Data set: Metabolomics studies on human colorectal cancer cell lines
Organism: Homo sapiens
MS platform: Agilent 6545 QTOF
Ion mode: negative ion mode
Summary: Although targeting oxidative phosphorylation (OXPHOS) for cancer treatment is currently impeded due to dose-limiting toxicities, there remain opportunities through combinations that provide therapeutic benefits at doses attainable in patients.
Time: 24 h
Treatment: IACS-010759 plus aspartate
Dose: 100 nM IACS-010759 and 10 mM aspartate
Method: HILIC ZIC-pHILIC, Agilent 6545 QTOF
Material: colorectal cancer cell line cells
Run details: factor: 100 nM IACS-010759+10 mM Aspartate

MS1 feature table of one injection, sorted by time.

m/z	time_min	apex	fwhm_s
282.060	2.09	5.9e3	5
147.009	2.09	5.2e3	7
607.611	2.09	5.1e3	4
224.020	2.10	1.0e4	9
538.092	2.10	9.9e3	6
206.009	2.10	9.5e3	5
408.081	2.10	8.7e3	6
138.033	2.10	8.5e3	6
282.041	2.10	8.5e3	6
853.172	2.10	8.4e3	6
451.101	2.10	8.4e3	10
725.612	2.10	6.9e3	5
669.113	2.10	6.9e3	7
405.074	2.10	6.2e3	6
199.088	2.10	6.0e3	3
298.056	2.10	5.9e3	3
224.037	2.10	5.5e3	9
600.156	2.10	5.1e3	5
467.073	2.10	4.9e3	7
834.166	2.10	4.9e3	6
206.026	2.10	4.7e3	8
535.083	2.10	4.2e3	4
1007.001	2.10	4.1e3	22
395.083	2.10	4.1e3	5
651.101	2.10	3.9e3	9
300.050	2.10	3.6e3	7
240.999	2.10	3.6e3	3
404.086	2.10	3.6e3	8
725.112	2.10	3.3e3	7
112.015	2.10	2.8e3	16
334.053	2.10	2.6e3	5
108.045	2.10	2.3e3	5
494.576	2.10	2.1e3	4
208.025	2.11	8.9e3	11
268.010	2.11	8.1e3	13
225.005	2.11	7.2e3	11
165.018	2.11	7.2e3	12
165.036	2.11	5.2e3	9
335.041	2.11	4.9e3	7
162.019	2.11	2.7e3	11
325.045	2.12	6.5e3	6
553.577	2.12	4.9e3	7
457.070	2.12	4.2e3	5
342.047	2.12	3.1e3	11
456.080	2.12	2.6e3	16
534.584	2.12	2.5e3	9
507.565	2.13	7.9e3	5
344.062	2.13	7.0e3	3
268.029	2.13	3.9e3	12
317.028	2.13	3.8e3	5
256.062	2.13	2.4e3	8
88.988	2.13	2.2e3	11
554.105	2.13	2.1e3	5
508.557	2.14	7.5e3	9
386.072	2.14	2.8e3	7
360.036	2.14	2.5e3	7
331.002	2.14	2.0e3	11
392.119	2.15	2.5e3	7
494.993	2.17	3.2e3	26
139.018	2.18	2.4e3	6
209.009	2.19	3.2e3	55
608.633	2.21	2.2e3	3
617.098	2.22	5.2e3	10
394.998	2.22	3.1e3	16
251.030	2.23	5.0e3	24
430.973	2.23	2.0e3	32
254.001	2.26	2.3e3	14
560.900	2.29	6.0e3	23
294.982	2.29	4.5e3	40
670.095	2.29	2.2e3	3
562.873	2.30	6.3e3	71
254.019	2.30	2.6e3	5
372.121	2.31	2.0e3	6
352.097	2.32	3.7e3	11
225.015	2.34	2.2e3	4
471.965	2.35	3.4e3	4
517.071	2.35	2.2e3	11
251.051	2.37	2.5e3	7
247.460	2.38	4.1e3	4
283.283	2.38	2.8e3	21
325.205	2.38	2.7e3	18
562.899	2.39	2.8e3	7
295.001	2.39	2.0e3	5
938.004	2.44	3.4e3	70
581.958	2.45	2.1e3	66
347.125	2.46	2.1e3	10
141.924	2.49	2.6e3	68
594.990	2.49	2.0e3	11
247.463	2.54	4.2e3	6
603.987	2.54	3.2e3	5
251.000	2.54	2.2e3	19
218.015	2.55	3.8e3	24
207.994	2.55	3.2e3	55
471.966	2.56	4.4e3	22
105.017	2.56	3.8e3	43
175.020	2.57	3.0e3	41
444.995	2.57	2.8e3	5
247.458	2.59	3.9e3	3
353.079	2.59	2.7e3	54
120.053	2.61	5.5e3	4
132.923	2.61	2.3e3	57
693.972	2.61	2.1e3	64
250.977	2.62	2.9e3	64
111.001	2.63	2.7e3	69
560.899	2.65	6.3e3	15
87.007	2.66	8.6e3	51
433.093	2.66	2.4e3	3
594.988	2.66	2.0e3	4
87.018	2.67	4.9e3	49
231.004	2.67	4.7e3	41
498.978	2.67	3.7e3	19
129.021	2.68	3.4e3	38
174.024	2.68	3.0e3	43
164.003	2.68	2.2e3	47
129.035	2.68	2.1e3	16
247.456	2.70	4.2e3	6
165.000	2.74	3.8e3	40
130.031	2.76	5.7e3	44
104.021	2.76	2.5e3	26
807.991	2.77	3.0e3	74
122.981	2.77	2.1e3	26
131.028	2.79	7.1e3	45
352.097	2.79	5.3e3	22
498.953	2.80	6.6e3	50
218.015	2.80	4.5e3	20
208.991	2.80	4.2e3	55
234.987	2.80	2.2e3	19
188.939	2.80	2.1e3	37
164.984	2.81	7.6e3	50
217.997	2.82	7.2e3	46
122.967	2.82	3.5e3	46
130.017	2.83	1.0e4	47
352.076	2.83	1.0e4	51
331.001	2.83	2.0e3	30
247.462	2.84	4.0e3	5
469.944	2.84	2.5e3	66
544.991	2.84	2.5e3	5
419.082	2.85	2.1e3	7
339.925	2.86	4.0e3	76
828.990	2.86	3.0e3	69
115.920	2.86	2.6e3	59
135.985	2.88	2.9e3	66
217.000	2.88	2.3e3	44
471.942	2.90	9.3e3	52
603.986	2.90	3.0e3	20
245.918	2.90	2.2e3	57
218.993	2.91	1.0e4	48
166.054	2.91	4.5e3	55
163.988	2.92	4.7e3	50
86.011	2.93	8.8e3	62
219.011	2.93	4.9e3	48
616.092	2.93	2.0e3	9
560.899	2.96	5.7e3	22
126.905	3.00	5.5e3	49
436.111	3.00	3.9e3	10
208.024	3.00	3.2e3	7
126.919	3.00	2.7e3	57
373.103	3.01	3.4e3	28
128.022	3.02	8.9e3	43
342.025	3.02	6.6e3	22
128.035	3.02	4.4e3	46
342.046	3.02	4.1e3	22
188.035	3.02	2.5e3	62
247.458	3.03	4.3e3	18
329.114	3.03	3.0e3	33
189.032	3.03	2.3e3	5
234.987	3.06	2.4e3	11
713.500	3.09	3.0e3	3
394.997	3.11	4.2e3	53
223.188	3.11	2.9e3	16
99.045	3.11	2.8e3	12
792.486	3.11	2.1e3	5
238.128	3.12	3.9e3	8
113.061	3.12	2.3e3	12
295.002	3.12	2.0e3	14
544.989	3.14	3.6e3	5
944.938	3.14	2.5e3	32
779.515	3.15	6.6e3	13
267.179	3.15	2.2e3	13
281.002	3.16	3.4e3	67
331.000	3.16	2.7e3	3
711.484	3.16	2.0e3	5
475.287	3.18	4.5e3	22
239.158	3.18	3.8e3	27
796.529	3.18	3.6e3	10
380.998	3.18	2.2e3	16
489.276	3.19	9.6e3	20
467.304	3.19	3.5e3	4
906.630	3.19	3.4e3	26
745.498	3.20	6.7e3	18
856.502	3.20	4.5e3	32
535.281	3.20	3.9e3	19
902.578	3.20	3.1e3	20
685.961	3.20	2.3e3	12
725.991	3.20	2.0e3	8
656.423	3.21	6.6e3	20
785.515	3.21	2.3e3	11
699.978	3.23	4.2e3	28
900.595	3.23	3.4e3	11
733.509	3.23	2.8e3	14
